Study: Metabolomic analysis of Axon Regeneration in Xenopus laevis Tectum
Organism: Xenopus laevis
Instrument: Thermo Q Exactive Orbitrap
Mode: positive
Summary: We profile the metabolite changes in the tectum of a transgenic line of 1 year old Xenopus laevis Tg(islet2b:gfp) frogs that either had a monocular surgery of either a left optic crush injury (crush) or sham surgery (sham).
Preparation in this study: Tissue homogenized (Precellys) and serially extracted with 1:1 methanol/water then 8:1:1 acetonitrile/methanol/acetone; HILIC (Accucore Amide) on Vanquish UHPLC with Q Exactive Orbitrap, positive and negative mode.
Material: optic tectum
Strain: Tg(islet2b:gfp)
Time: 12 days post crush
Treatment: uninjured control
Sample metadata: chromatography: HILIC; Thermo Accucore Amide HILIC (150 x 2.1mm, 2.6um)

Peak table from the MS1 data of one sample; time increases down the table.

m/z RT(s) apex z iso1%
465.2600 53 1.0e5 - -
269.1099 53 1.0e5 - -
363.1405 53 1.0e5 - -
474.2665 53 9.9e4 - -
272.2940 53 9.8e4 - -
703.3775 53 9.8e4 - -
206.0786 53 9.7e4 - -
202.1796 53 9.7e4 - -
435.3144 53 9.7e4 - -
270.3146 53 9.5e4 - -
245.1100 53 9.4e4 - -
95.0607 61 6.8e5 - -
106.0458 61 3.5e5 - -
121.0162 61 2.2e5 - -
703.3769 61 9.6e4 - -
415.2103 65 2.5e5 - -
209.0739 65 1.6e5 - -
283.1255 65 1.3e5 - -
265.0786 65 1.3e5 - -
562.3992 65 1.0e5 - -
548.2820 65 9.5e4 - -
252.1435 65 9.5e4 - -
537.3383 68 1.5e6 1 28
440.3569 68 1.5e6 1 26
566.3439 68 1.5e6 1 35
155.1442 68 1.4e6 - -
242.2836 68 1.4e6 - -
414.2142 68 1.4e6 - -
312.2888 68 1.4e6 - -
505.3124 68 1.4e6 - -
519.3280 68 1.4e6 - -
675.3255 68 1.4e6 1 41
533.3438 68 1.4e6 - -
614.4820 68 1.4e6 1 34
527.2733 68 1.4e6 1 28
489.3176 68 1.4e6 1 31
173.1070 68 1.4e6 - -
586.4508 68 1.4e6 - -
424.3620 68 1.3e6 1 26
610.3700 68 1.3e6 1 31
90.9770 68 1.3e6 - -
348.3251 68 1.3e6 - -
509.2862 68 1.3e6 - -
543.2473 68 1.3e6 - -
517.3697 68 1.3e6 1 30
664.4610 68 1.3e6 1 38
270.2785 68 1.3e6 - -
188.1641 68 1.3e6 - -
654.3961 68 1.3e6 1 32
461.2860 68 1.2e6 - -
629.3131 68 1.2e6 - -
396.3309 68 1.2e6 - -
208.1175 68 1.2e6 - -
301.0745 68 1.2e6 - -
100.1123 68 1.2e6 - -
488.3559 68 1.2e6 1 30
146.0185 68 1.2e6 - -
477.3423 68 1.2e6 1 21
141.1383 68 1.2e6 - -
575.4115 68 1.2e6 - -
621.3959 68 1.2e6 - -
635.4115 68 1.2e6 1 32
121.9744 68 1.2e6 - -
564.3576 68 1.2e6 - -
607.3802 68 1.2e6 - -
483.2471 68 1.2e6 - -
525.2868 68 1.1e6 - -
111.0918 68 1.1e6 - -
549.3385 68 1.1e6 - -
459.3070 68 1.1e6 1 19
233.0780 68 1.1e6 - -
600.4663 68 1.1e6 1 33
581.3644 68 1.1e6 1 39
371.2758 68 1.1e6 - -
516.2941 68 1.0e6 - -
719.3513 68 1.0e6 - -
101.1076 68 1.0e6 - -
220.0898 68 1.0e6 - -
547.3801 68 1.0e6 - -
489.3383 68 1.0e6 - -
220.0792 68 1.0e6 - -
268.2111 68 1.0e6 - -
164.0397 68 1.0e6 - -
522.3178 68 1.0e6 - -
195.1223 68 1.0e6 - -
561.3958 68 9.9e5 - -
571.2993 68 9.9e5 - -
327.0724 68 9.9e5 - -
729.4168 68 9.7e5 1 47
330.3146 68 9.7e5 - -
708.4872 68 9.6e5 1 48
431.2758 68 9.5e5 - -
366.3205 68 9.5e5 - -
385.2913 68 9.5e5 - -
363.1405 68 9.4e5 - -
160.1329 68 9.2e5 - -
698.4224 68 9.1e5 - -
625.3904 68 9.1e5 1 36
658.5080 68 9.1e5 1 20
644.4924 68 8.9e5 - -
630.4768 68 8.9e5 - -
285.3274 68 8.7e5 - -
572.4351 68 8.7e5 - -
221.0738 68 8.7e5 - -
407.1667 68 8.6e5 - -
673.3393 68 8.5e5 - -
150.1274 68 8.4e5 - -
239.1482 68 8.4e5 - -
347.1668 68 8.3e5 - -
451.1927 68 8.3e5 - -
140.0679 68 8.3e5 - -
91.0545 68 8.2e5 - -
102.1280 68 8.2e5 - -
366.2912 68 8.1e5 - -
338.2599 68 8.0e5 - -
337.1454 68 8.0e5 - -
371.0913 68 8.0e5 - -
114.1108 68 7.8e5 - -
608.3836 68 7.8e5 - -
340.3201 68 7.8e5 - -
374.3407 68 7.8e5 - -
313.3204 68 7.8e5 - -
499.2210 68 7.6e5 - -
665.4219 68 7.6e5 - -
129.1385 68 7.6e5 - -
445.2915 68 7.6e5 - -
619.4374 68 7.5e5 - -
380.3359 68 7.5e5 - -
679.4378 68 7.4e5 - -
615.3254 68 7.4e5 - -
251.1847 68 7.4e5 - -
417.2601 68 7.4e5 - -
763.3778 68 7.3e5 - -
368.3513 68 7.3e5 - -
174.1486 68 7.1e5 - -
272.2940 68 7.1e5 - -
231.1268 68 7.1e5 - -
457.2758 68 7.1e5 - -
616.4613 68 7.0e5 - -
302.2836 68 7.0e5 - -
148.1329 68 7.0e5 - -
429.3716 68 7.0e5 - -
299.3052 68 7.0e5 - -
478.2917 68 6.9e5 - -
461.3473 68 6.9e5 - -
444.3298 68 6.8e5 - -
193.1810 68 6.8e5 - -
172.9795 68 6.7e5 - -
391.1927 68 6.7e5 - -
285.2894 68 6.6e5 - -
172.1692 68 6.6e5 - -
533.3645 68 6.6e5 - -
669.4164 68 6.6e5 - -
659.3515 68 6.6e5 - -
368.4242 68 6.6e5 - -
569.3129 68 6.6e5 - -
202.1797 68 6.6e5 - -
108.0810 68 6.5e5 - -
352.3048 68 6.5e5 - -
465.2601 68 6.5e5 - -
254.2836 68 6.5e5 - -
659.5816 68 6.4e5 - -
593.3646 68 6.4e5 - -
206.0784 68 6.4e5 - -
331.2081 68 6.3e5 - -
452.3205 68 6.3e5 - -
495.2189 68 6.2e5 - -
605.4218 68 6.2e5 - -
637.3908 68 6.1e5 - -
270.3148 68 6.0e5 - -
415.2809 68 6.0e5 - -
158.1536 68 6.0e5 - -
127.1229 68 6.0e5 - -
271.2737 68 6.0e5 - -
421.2317 68 6.0e5 - -
405.2601 68 6.0e5 - -
240.9665 68 5.9e5 - -
717.3655 68 5.9e5 - -
356.3150 68 5.8e5 - -
713.4429 68 5.7e5 - -
742.4483 68 5.6e5 - -
342.2113 68 5.5e5 - -
695.4327 68 5.4e5 1 68
122.0964 68 5.4e5 - -
114.1278 68 5.3e5 - -
709.4482 68 5.3e5 - -
703.3775 68 5.3e5 - -
324.1503 68 5.3e5 - -
688.5187 68 5.2e5 - -
228.2317 68 5.2e5 - -
702.5345 68 5.1e5 1 38
258.2784 68 5.1e5 - -
245.1101 68 5.1e5 - -
186.1849 68 5.0e5 - -
376.2580 68 5.0e5 - -
434.3113 68 5.0e5 - -
206.0761 68 4.8e5 - -
613.3390 68 4.8e5 - -
130.1590 68 4.7e5 - -
577.3905 68 4.6e5 - -
